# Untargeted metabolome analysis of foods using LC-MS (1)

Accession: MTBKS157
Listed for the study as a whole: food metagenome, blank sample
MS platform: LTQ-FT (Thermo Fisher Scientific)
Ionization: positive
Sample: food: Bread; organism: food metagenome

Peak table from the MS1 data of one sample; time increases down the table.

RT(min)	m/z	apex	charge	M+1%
98.75	587.379	8.9e3	-	-
98.75	1303.921	8.1e3	-	-
98.81	994.676	1.3e4	-	-
98.81	848.603	1.2e4	-	-
98.81	491.373	9.6e3	-	-
98.86	851.550	2.5e4	-	-
98.86	600.473	1.2e4	-	-
98.91	793.546	2.7e4	1	59
98.91	748.646	8.8e3	-	-
98.91	867.529	8.4e3	-	-
98.97	846.596	8.7e4	1	53
98.97	1324.910	2.6e4	1	67
99.03	693.467	2.2e4	-	-
99.03	569.333	1.4e4	-	-
99.10	531.406	1.5e4	-	-
99.10	689.423	1.2e4	1	30
99.10	556.443	1.2e4	-	-
99.16	327.255	4.7e4	-	-
99.16	631.494	3.9e4	1	40
99.16	636.394	3.6e4	1	37
99.16	1122.672	2.2e4	1	51
99.16	640.543	1.4e4	-	-
99.16	643.310	1.4e4	-	-
99.16	812.555	1.1e4	-	-
99.22	1100.689	6.5e4	1	65
99.22	587.343	6.2e4	1	38
99.22	627.334	5.1e4	1	34
99.22	843.092	1.3e4	-	-
99.29	474.379	4.5e4	-	-
99.29	337.274	3.3e4	1	19
99.29	654.432	1.1e4	-	-
99.29	685.435	1.1e4	-	-
99.29	961.850	1.0e4	-	-
99.37	355.284	1.1e5	1	23
99.37	649.559	7.6e4	1	54
99.37	572.490	2.1e4	-	-
99.37	962.244	1.3e4	-	-
99.37	526.431	1.1e4	-	-
99.37	967.411	1.1e4	-	-
99.37	750.201	8.3e3	-	-
